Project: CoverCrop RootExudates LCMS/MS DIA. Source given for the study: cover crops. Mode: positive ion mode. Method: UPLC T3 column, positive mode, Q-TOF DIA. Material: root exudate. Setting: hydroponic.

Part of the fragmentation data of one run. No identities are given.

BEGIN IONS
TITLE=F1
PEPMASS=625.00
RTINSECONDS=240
89.0602 4
91.0547 3
112.1124 4
118.0656 3
133.0865 7
321.0957 4
333.1890 16
347.1679 6
363.1998 4
391.1947 6
395.2156 4
407.2258 7
459.2812 4
481.2635 100
482.2664 19
483.2693 4
495.2419 16
496.2451 3
497.2373 8
507.3164 13
508.3185 3
619.4167 5
END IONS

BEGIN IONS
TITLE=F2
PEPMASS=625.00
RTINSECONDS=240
89.0602 3
91.0546 3
118.0658 3
133.0866 6
321.0963 3
333.1897 10
347.1685 4
363.1991 3
391.1943 4
407.2259 5
459.2808 4
481.2626 100
482.2669 22
483.2711 3
495.2420 13
497.2367 8
507.3157 13
508.3186 3
619.4161 4
END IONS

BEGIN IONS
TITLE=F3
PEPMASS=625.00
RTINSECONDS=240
133.0866 6
333.1891 5
363.2002 4
407.2253 4
459.2810 3
481.2624 100
482.2680 23
483.2699 3
495.2426 10
497.2374 7
507.3164 12
508.3190 3
619.4164 4
END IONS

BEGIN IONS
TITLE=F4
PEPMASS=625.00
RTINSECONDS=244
112.1127 7
115.0545 4
128.0628 4
133.0867 7
149.0242 7
200.0715 6
201.0472 4
207.0659 4
279.0948 5
481.2630 100
482.2664 20
483.2685 4
495.2421 16
497.2371 7
507.3161 25
508.3190 7
509.2218 5
521.2578 6
565.2845 31
566.2884 7
579.2630 4
619.4155 10
END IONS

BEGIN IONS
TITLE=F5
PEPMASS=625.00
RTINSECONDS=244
112.1123 16
115.0547 9
128.0624 9
133.0870 8
149.0238 14
200.0717 15
201.0480 11
207.0661 10
248.1657 9
279.0952 13
336.2254 10
435.2195 10
481.2626 74
482.2662 15
495.2417 16
507.3156 38
508.3186 9
521.2570 15
565.2842 100
566.2875 26
579.2625 14
619.4143 22
END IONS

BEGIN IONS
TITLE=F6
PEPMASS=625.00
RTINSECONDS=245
91.0544 6
112.1126 13
115.0549 7
128.0621 6
149.0241 10
200.0715 11
201.0480 8
207.0658 8
248.1660 8
271.0804 5
279.0959 9
336.2258 11
435.2208 8
481.2628 18
507.3153 14
521.2578 13
565.2844 100
566.2875 25
567.2887 7
579.2628 12
581.2597 8
619.4154 16
END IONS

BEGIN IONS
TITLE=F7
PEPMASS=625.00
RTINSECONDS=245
91.0549 5
112.1127 10
115.0548 5
128.0618 5
149.0242 8
200.0713 12
201.0486 6
207.0664 7
248.1660 8
279.0951 6
336.2273 10
355.2028 5
435.2197 7
481.2621 6
507.3160 5
521.2581 13
565.2845 100
566.2875 27
567.2885 6
579.2631 10
581.2596 8
619.4158 11
END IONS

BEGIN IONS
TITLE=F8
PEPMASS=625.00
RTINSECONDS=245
91.0547 4
112.1128 10
115.0545 5
128.0614 5
149.0242 9
200.0715 16
201.0467 5
207.0664 6
248.1652 8
279.0946 6
336.2264 6
355.2023 8
391.1948 5
435.2201 5
521.2579 13
543.3011 4
565.2841 100
566.2874 25
567.2888 6
579.2631 9
581.2591 7
619.4158 8
END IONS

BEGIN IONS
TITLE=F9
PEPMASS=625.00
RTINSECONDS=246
91.0547 4
112.1127 8
115.0549 4
128.0625 4
149.0243 8
200.0716 19
201.0482 5
207.0664 6
248.1653 7
279.0952 5
355.2027 8
391.1950 5
405.1750 4
475.3260 8
521.2584 12
543.3023 4
565.2848 100
566.2877 25
567.2892 6
579.2637 9
581.2593 7
619.4156 7
END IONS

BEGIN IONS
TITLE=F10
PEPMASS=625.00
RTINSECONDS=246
55.0548 6
77.0391 6
83.0859 7
84.9603 11
91.0550 8
112.1126 13
149.0239 8
200.0717 20
201.0484 5
207.0666 6
248.1656 5
279.0959 6
355.2031 8
391.1958 5
475.3281 15
521.2585 7
565.2864 100
566.2892 25
567.2903 6
579.2653 8
581.2601 7
619.4183 8
END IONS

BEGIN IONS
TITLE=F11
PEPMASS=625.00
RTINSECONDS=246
112.1128 8
115.0545 5
128.0618 5
149.0241 9
200.0716 13
201.0480 5
207.0665 6
279.0954 5
355.2028 5
391.1951 6
405.1751 4
475.3265 22
476.3293 5
521.2573 4
543.3029 4
565.2845 100
566.2879 25
567.2897 6
579.2634 8
581.2588 7
619.4164 13
620.4178 5
END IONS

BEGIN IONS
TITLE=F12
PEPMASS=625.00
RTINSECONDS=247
91.0547 4
112.1126 7
115.0551 5
128.0619 4
149.0243 10
165.0197 4
200.0716 7
201.0472 4
207.0662 5
279.0948 4
391.1938 8
405.1735 4
475.3267 28
476.3298 7
543.3024 4
565.2845 100
566.2881 25
567.2883 6
579.2634 8
581.2597 7
619.4166 15
620.4167 5
END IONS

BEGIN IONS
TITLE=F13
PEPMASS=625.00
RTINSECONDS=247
112.1126 7
115.0542 3
133.0870 3
149.0240 10
165.0190 3
200.0717 3
201.0474 4
207.0662 5
279.0947 4
391.1951 8
453.3449 4
475.3265 29
476.3297 8
543.3033 4
565.2842 100
566.2875 26
567.2890 6
579.2642 8
581.2585 7
609.3085 3
619.4160 12
620.4181 4
END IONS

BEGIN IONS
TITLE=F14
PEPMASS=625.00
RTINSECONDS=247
112.1125 5
149.0238 9
207.0658 4
279.0950 3
391.1945 5
453.3449 4
475.3265 27
476.3296 7
511.2726 3
543.3018 5
565.2841 100
565.5247 4
566.2875 26
567.2883 6
579.2631 7
581.2582 7
619.4163 6
END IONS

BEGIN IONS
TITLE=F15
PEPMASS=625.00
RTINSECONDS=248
112.1127 5
149.0241 7
207.0661 3
391.1947 4
453.3448 3
475.3268 25
476.3293 6
511.2729 3
543.3021 4
565.2844 100
565.5249 4
566.2880 26
567.2886 6
579.2642 7
581.2593 7
END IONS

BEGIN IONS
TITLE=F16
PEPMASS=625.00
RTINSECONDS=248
112.1125 5
149.0238 8
173.0792 4
207.0661 3
279.0951 3
291.0847 3
453.3440 4
475.3266 33
476.3295 8
511.2726 3
543.3022 4
565.2841 100
565.5246 4
566.2872 25
567.2889 6
579.2634 9
581.2585 6
END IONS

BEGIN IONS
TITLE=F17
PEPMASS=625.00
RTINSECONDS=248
112.1127 7
149.0241 13
173.0802 7
201.0475 4
207.0661 5
279.0952 4
291.0851 5
321.0966 4
435.3335 5
453.3445 8
475.3266 66
476.3295 17
511.2728 4
539.2679 5
543.3022 4
565.2843 100
565.5250 3
566.2875 25
567.2883 6
579.2634 12
581.2600 7
609.3094 6
END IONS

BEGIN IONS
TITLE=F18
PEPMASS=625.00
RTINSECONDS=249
91.0548 5
112.1126 8
115.0546 4
149.0241 17
173.0797 8
201.0463 4
207.0664 7
279.0946 5
291.0853 6
321.0964 4
435.3333 7
453.3445 12
475.3263 100
476.3297 26
511.2739 5
539.2680 7
565.2842 70
566.2871 17
567.2891 4
579.2629 11
581.2610 5
609.3098 11
END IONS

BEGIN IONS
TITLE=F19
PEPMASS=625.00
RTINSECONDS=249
91.0547 5
112.1126 10
115.0550 5
149.0241 18
173.0795 6
201.0469 5
207.0663 7
279.0946 5
291.0861 7
391.1954 5
435.3332 6
453.3443 11
475.3264 100
476.3293 26
511.2734 6
524.2688 5
525.2861 10
539.2679 11
565.2849 34
566.2882 8
579.2630 7
609.3098 15
END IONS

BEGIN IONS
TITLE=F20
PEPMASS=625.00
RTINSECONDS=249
112.1127 15
115.0550 7
149.0241 29
201.0467 8
207.0666 11
215.0538 8
279.0948 9
291.0857 11
391.1933 7
435.2190 7
435.3338 7
451.2523 8
453.3441 11
475.3264 100
476.3297 26
511.2731 8
524.2687 9
525.2883 47
526.2921 11
539.2687 21
565.2853 21
609.3095 17
END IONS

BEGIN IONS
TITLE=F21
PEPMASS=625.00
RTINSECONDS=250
112.1126 14
115.0545 6
133.0870 8
149.0240 25
201.0477 8
207.0661 9
215.0534 6
279.0955 8
291.0851 10
391.1938 6
407.0969 6
435.2215 7
451.2518 9
475.3261 48
476.3297 12
511.2724 8
525.2888 100
526.2925 22
539.2683 24
541.2644 8
565.2881 8
609.3103 8
END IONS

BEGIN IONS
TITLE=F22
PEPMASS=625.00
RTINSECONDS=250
112.1126 7
133.0871 6
149.0239 14
201.0472 4
207.0664 5
279.0949 4
291.0847 6
308.2226 3
391.1939 3
407.0956 3
435.2209 4
451.2516 5
475.3264 10
503.3076 3
511.2727 4
525.2892 100
525.5215 3
526.2928 22
527.2941 4
539.2684 16
540.2708 4
541.2637 7
END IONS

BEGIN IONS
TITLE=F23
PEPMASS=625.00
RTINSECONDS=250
89.0603 4
112.1129 7
133.0871 9
149.0239 16
177.1118 3
201.0473 4
207.0660 5
279.0955 3
291.0852 8
308.2224 4
391.1946 4
407.0966 4
435.2204 3
451.2519 5
475.3267 4
503.3073 5
525.2891 100
526.2966 17
527.2972 5
539.2679 18
540.2720 4
541.2624 12
END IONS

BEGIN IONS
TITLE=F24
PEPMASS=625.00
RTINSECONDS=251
89.0601 3
112.1125 4
133.0867 7
149.0241 14
207.0661 3
291.0851 6
391.1942 3
451.2521 4
503.3076 5
525.2891 100
526.2935 24
527.2949 5
539.2682 13
541.2632 10
END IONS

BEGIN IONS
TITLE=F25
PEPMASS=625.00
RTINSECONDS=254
112.1128 4
121.0290 5
133.0867 6
149.0241 21
207.0663 5
215.0534 11
335.1110 15
363.0695 6
377.2153 9
391.1948 11
407.2258 8
435.2208 7
451.2531 4
525.2894 100
526.2927 22
527.2952 4
539.2684 16
541.2640 9
553.2491 4
609.3102 18
610.3135 5
620.4001 5
END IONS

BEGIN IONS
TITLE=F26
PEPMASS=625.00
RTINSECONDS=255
112.1126 11
121.0291 20
149.0240 72
204.9815 11
207.0662 16
215.0536 39
335.1112 51
363.0692 23
377.2155 25
391.1947 31
405.1748 9
407.2251 15
421.2409 15
429.1382 9
435.2213 17
525.2894 100
526.2936 23
539.2689 23
565.2845 9
609.3109 73
610.3141 19
620.4005 14
END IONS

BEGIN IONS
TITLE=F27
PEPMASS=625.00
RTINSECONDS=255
112.1125 13
121.0290 30
149.0239 95
204.9811 18
207.0661 22
215.0536 49
335.1108 57
357.0197 10
363.0693 34
377.2149 36
391.1950 34
407.0956 17
421.2405 21
429.0518 10
429.1386 13
435.2198 16
525.2889 36
565.2841 11
609.3103 100
610.3140 28
620.4000 15
623.2896 11
END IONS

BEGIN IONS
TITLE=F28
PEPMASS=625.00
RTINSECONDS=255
112.1125 12
121.0290 29
149.0240 96
204.9816 20
207.0664 21
215.0536 41
335.1112 53
357.0200 12
363.0696 40
365.1219 12
377.2153 40
385.9724 10
391.1948 27
407.0966 20
421.2410 18
429.0504 12
429.1388 13
435.2206 13
525.2891 10
609.3101 100
610.3139 27
620.4007 15
END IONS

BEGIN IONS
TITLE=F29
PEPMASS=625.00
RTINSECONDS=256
112.1128 11
121.0289 30
149.0240 92
204.1024 10
204.9815 21
207.0659 21
215.0534 33
335.1115 45
357.0189 13
363.0694 40
365.1224 20
377.2151 35
385.9727 12
391.1945 19
407.0963 15
421.2413 11
429.0501 14
429.1385 10
565.2839 11
609.3102 100
610.3144 28
620.4005 16
END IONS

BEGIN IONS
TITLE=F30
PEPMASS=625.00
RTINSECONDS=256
112.1128 10
121.0290 30
149.0241 88
204.1031 12
204.9819 21
207.0661 20
215.0539 26
335.1112 33
357.0198 14
363.0697 39
365.1222 32
377.2156 24
385.9726 12
391.1953 14
429.0508 16
429.1390 10
475.3268 15
565.2848 13
609.3107 100
610.3145 28
620.4007 19
623.2897 9
END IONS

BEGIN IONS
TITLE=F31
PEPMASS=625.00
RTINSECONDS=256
121.0290 29
149.0238 86
204.1023 11
204.9816 21
207.0664 20
215.0534 25
335.1113 25
357.0193 14
363.0692 39
365.1216 48
377.2146 18
385.9729 13
391.1944 13
429.0505 15
429.1389 9
475.3266 51
476.3294 13
565.2828 12
609.3103 100
610.3142 27
620.4008 21
623.2891 9
END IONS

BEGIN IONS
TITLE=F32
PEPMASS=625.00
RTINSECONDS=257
121.0292 21
149.0240 62
204.9818 15
207.0659 13
215.0538 19
335.1120 15
357.0199 10
363.0697 25
365.1219 43
366.1252 7
377.2156 11
385.9724 8
391.1946 10
429.0508 11
429.1381 7
453.3444 7
475.3267 100
476.3302 26
565.2840 6
609.3106 75
610.3147 22
620.4007 16
END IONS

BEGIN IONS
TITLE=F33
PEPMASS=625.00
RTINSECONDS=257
121.0291 10
149.0239 29
204.9817 7
207.0663 7
215.0537 9
335.1113 7
357.0193 5
363.0700 12
365.1217 25
366.1261 4
377.2154 5
385.9734 4
391.1950 5
429.0513 6
453.3444 7
475.3268 100
475.5474 4
476.3299 27
477.3324 4
609.3107 44
610.3145 12
620.4008 8
END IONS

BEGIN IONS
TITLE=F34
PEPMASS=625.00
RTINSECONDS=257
121.0289 9
149.0239 27
204.9815 6
207.0658 6
215.0532 8
335.1114 5
357.0192 4
363.0692 12
365.1216 23
366.1260 4
377.2149 6
385.9720 4
391.1940 4
429.0497 5
453.3443 11
475.3267 100
476.3293 26
477.3335 4
491.2968 4
609.3100 49
610.3137 13
620.4001 6
END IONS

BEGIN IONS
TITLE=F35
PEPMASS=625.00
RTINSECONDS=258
121.0289 6
149.0238 18
204.9816 4
207.0662 4
215.0535 5
335.1114 4
363.0693 11
365.1216 15
377.2152 4
429.0496 3
453.3443 10
475.3265 100
476.3295 25
477.3346 4
491.2970 3
609.3101 35
610.3139 10
620.4001 4
END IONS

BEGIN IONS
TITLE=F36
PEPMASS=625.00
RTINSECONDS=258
121.0289 5
149.0238 13
207.0658 3
215.0533 3
363.0691 10
365.1212 9
453.3439 9
475.3264 100
476.3297 25
477.3322 4
609.3099 20
610.3135 5
END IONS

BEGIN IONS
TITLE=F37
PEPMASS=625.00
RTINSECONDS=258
121.0290 4
149.0238 10
363.0692 10
365.1214 7
453.3443 8
475.3269 100
476.3295 25
477.3330 3
609.3100 10
END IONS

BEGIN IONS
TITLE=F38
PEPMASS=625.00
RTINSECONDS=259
435.3337 3
453.3443 10
475.3264 100
476.3292 27
477.3318 4
END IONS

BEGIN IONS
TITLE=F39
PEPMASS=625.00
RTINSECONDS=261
365.1215 11
453.3441 5
475.3261 100
476.3295 25
477.3312 3
569.3154 20
570.3182 5
END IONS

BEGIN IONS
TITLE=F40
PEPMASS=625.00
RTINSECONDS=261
149.0239 5
204.9816 4
335.1111 3
363.0689 5
365.1214 13
453.3441 4
475.3264 100
476.3294 24
569.3152 45
570.3182 12
583.2947 4
585.2892 5
620.4008 4
END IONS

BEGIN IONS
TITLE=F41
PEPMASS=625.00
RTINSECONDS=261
133.0867 4
149.0238 11
204.9814 8
207.0657 4
296.1476 6
311.1830 4
335.1107 5
357.0193 4
363.0690 14
365.1215 14
385.9724 4
429.0499 4
429.1373 4
475.3263 41
476.3293 10
508.2996 6
547.3327 4
569.3148 100
570.3184 24
583.2943 9
585.2889 10
620.3999 8
END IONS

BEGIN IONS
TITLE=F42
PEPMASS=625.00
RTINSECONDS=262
133.0863 4
149.0237 11
204.9811 7
207.0655 4
296.1470 6
311.1831 4
335.1106 5
357.0190 4
363.0688 16
365.1211 6
385.9724 4
429.0497 4
475.3259 14
476.3293 3
508.2995 4
547.3331 3
569.3150 100
570.3179 25
571.3209 5
583.2939 9
585.2889 10
620.3995 8
END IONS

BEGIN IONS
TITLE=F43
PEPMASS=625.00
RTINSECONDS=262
133.0866 4
149.0237 12
197.0427 4
204.9813 8
207.0657 4
217.1051 3
296.1472 7
311.1826 4
335.1111 6
357.0191 4
363.0688 17
365.1210 4
385.9723 5
429.0500 4
429.1377 4
475.3256 6
569.3155 100
570.3190 23
571.3250 6
583.2936 9
585.2887 10
620.3997 8
END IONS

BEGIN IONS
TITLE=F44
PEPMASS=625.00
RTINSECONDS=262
121.0287 3
133.0869 4
149.0239 13
197.0429 4
204.9816 8
207.0661 4
215.0531 3
296.1480 9
311.1835 5
335.1117 6
357.0194 5
363.0694 18
385.9727 5
429.0499 5
429.1385 3
495.2780 4
569.3144 100
570.3182 25
571.3209 5
583.2943 8
585.2896 11
620.4001 7
END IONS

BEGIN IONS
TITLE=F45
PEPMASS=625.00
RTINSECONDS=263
133.0866 5
149.0238 11
197.0430 4
204.9815 8
207.0659 4
296.1478 8
311.1833 4
335.1106 6
357.0194 4
363.0691 15
385.9725 4
429.0499 5
429.1382 3
495.2781 4
547.3328 4
569.3149 100
570.3195 26
571.3206 5
583.2945 6
585.2888 13
586.2923 3
620.4002 6
END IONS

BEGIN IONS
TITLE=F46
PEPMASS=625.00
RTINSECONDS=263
133.0867 4
149.0240 7
204.9814 4
296.1477 5
335.1107 4
363.0689 9
495.2778 3
547.3323 4
569.3155 100
570.3186 23
571.3190 5
583.2939 4
585.2886 12
END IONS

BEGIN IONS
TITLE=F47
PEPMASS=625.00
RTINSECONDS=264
121.0288 4
133.0870 7
149.0239 16
207.0658 6
217.1052 14
296.1475 7
311.1830 6
335.1111 6
363.0685 30
364.0725 5
365.1212 8
421.2404 6
435.2198 8
479.2462 6
495.2776 12
569.3146 100
570.3178 25
571.3200 5
583.2943 18
585.2898 9
597.2731 5
620.3994 7
END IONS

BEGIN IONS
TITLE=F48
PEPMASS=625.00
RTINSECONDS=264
112.1127 11
115.0546 10
121.0291 12
133.0865 11
149.0240 46
197.0435 10
207.0662 19
217.1058 25
296.1483 17
311.1837 13
363.0691 100
364.0732 16
365.1212 15
421.2410 16
429.1373 10
435.2210 21
479.2470 14
495.2786 34
569.3153 94
570.3182 24
583.2942 23
620.4001 11
END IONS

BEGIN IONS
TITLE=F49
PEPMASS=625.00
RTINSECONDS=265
112.1126 10
115.0544 9
121.0288 11
133.0869 8
149.0239 40
197.0427 8
207.0660 16
214.0864 8
217.1060 11
296.1483 15
311.1840 11
363.0690 100
364.0728 16
379.0351 8
421.2415 15
429.1378 8
435.2210 19
451.2515 8
479.2466 12
495.2783 27
569.3150 24
583.2936 9
END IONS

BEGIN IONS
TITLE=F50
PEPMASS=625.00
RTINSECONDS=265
112.1129 13
115.0550 13
117.0704 7
121.0290 13
149.0238 44
197.0431 10
207.0663 18
214.0863 8
273.1684 10
296.1484 18
311.1839 19
363.0691 100
364.0726 16
379.0344 9
421.2409 31
429.1375 9
435.2207 25
451.2514 11
465.2661 7
479.2464 16
495.2772 16
609.3091 11
END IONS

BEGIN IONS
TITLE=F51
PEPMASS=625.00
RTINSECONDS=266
91.0549 11
112.1124 21
115.0547 21
117.0698 11
121.0292 14
149.0240 50
207.0657 22
273.1678 16
296.1482 18
311.1837 36
363.0689 100
364.0730 16
421.2413 55
422.2437 11
429.1375 15
435.2209 45
451.2510 21
461.1638 11
465.2657 13
479.2468 19
495.2770 11
609.3093 21
END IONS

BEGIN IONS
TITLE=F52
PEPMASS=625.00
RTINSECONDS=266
91.0544 16
112.1125 34
115.0547 32
133.0871 17
149.0237 55
207.0661 31
215.0536 18
273.1679 34
296.1486 17
311.1834 63
363.0693 89
421.2415 98
422.2439 19
429.1377 25
435.2210 100
436.2241 18
449.3101 22
451.2506 44
461.1643 19
465.2660 29
479.2466 25
609.3092 35
END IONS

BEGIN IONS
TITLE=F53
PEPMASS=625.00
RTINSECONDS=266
112.1125 36
115.0548 25
133.0871 18
149.0237 38
207.0663 27
215.0535 20
229.0674 17
273.1680 36
311.1841 56
363.0693 39
421.2412 79
422.2441 16
429.1372 23
435.2207 100
436.2245 20
449.2014 18
449.3101 20
451.2513 47
461.1643 19
465.2668 35
479.2465 21
609.3093 30
END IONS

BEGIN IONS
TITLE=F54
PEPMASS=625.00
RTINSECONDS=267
112.1126 41
115.0547 22
133.0864 20
149.0240 35
157.1345 22
207.0662 27
215.0533 22
229.0687 19
273.1678 36
311.1833 53
313.1267 17
421.2410 71
429.1378 26
435.2202 100
436.2242 20
449.2002 21
449.3104 19
451.2504 44
461.1640 20
465.2664 32
479.2461 26
609.3096 20
END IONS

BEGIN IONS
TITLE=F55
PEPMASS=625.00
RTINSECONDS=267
112.1121 51
115.0546 24
149.0239 40
157.1340 26
207.0656 32
215.0531 28
229.0673 28
273.1677 33
279.0954 21
311.1834 71
313.1262 24
335.1104 21
421.2409 98
422.2429 22
429.1377 36
435.2202 100
449.2001 25
450.2108 26
451.2495 29
461.1641 28
465.2645 25
479.2451 34
END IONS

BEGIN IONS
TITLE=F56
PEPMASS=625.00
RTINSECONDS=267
112.1126 38
115.0546 17
149.0239 30
172.0863 16
198.0663 16
207.0659 28
215.0531 19
229.0678 21
273.1683 27
311.1837 61
313.1270 23
335.1110 17
347.2043 17
421.2413 100
422.2426 19
429.1376 28
435.2208 70
449.2004 18
450.2116 23
461.1642 22
479.2465 25
599.3251 21
END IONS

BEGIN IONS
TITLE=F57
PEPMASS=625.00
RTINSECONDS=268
55.0550 23
77.0390 35
83.0863 30
84.9600 27
100.1128 20
105.0340 20
112.1124 46
149.0244 30
207.0658 29
229.0677 21
273.1683 29
296.1486 20
311.1841 56
313.1276 29
335.1120 19
421.2423 100
422.2455 19
429.1384 28
435.2216 53
450.2130 23
461.1650 20
599.3273 20
END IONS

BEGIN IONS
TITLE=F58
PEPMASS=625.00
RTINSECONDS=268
112.1125 30
115.0548 20
149.0239 31
207.0661 31
215.0534 18
229.0675 25
273.1678 42
279.0958 17
296.1475 28
311.1836 53
313.1265 30
335.1114 24
347.2041 16
421.2411 100
422.2419 21
429.1372 31
435.2206 62
449.2010 17
450.2117 25
461.1643 27
588.4100 26
599.3243 26
END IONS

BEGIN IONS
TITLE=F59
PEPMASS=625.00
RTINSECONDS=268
112.1128 36
115.0547 25
149.0238 40
201.0470 20
207.0661 40
215.0533 25
229.0678 35
273.1681 79
279.0947 22
296.1478 44
311.1837 51
313.1265 43
335.1103 34
421.2414 100
422.2424 22
429.1380 39
435.2206 76
450.2113 34
461.1642 38
588.4101 54
599.3245 32
613.3354 31
END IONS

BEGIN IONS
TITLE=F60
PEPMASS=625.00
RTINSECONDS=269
112.1125 32
115.0546 20
149.0238 38
207.0664 36
215.0529 20
229.0672 30
273.1681 100
279.0951 20
296.1480 46
311.1833 40
313.1271 37
335.1105 35
421.2414 85
429.1375 37
435.2202 63
450.2122 28
461.1648 34
523.2736 19
588.4104 63
599.3246 28
613.3396 82
614.3422 21
END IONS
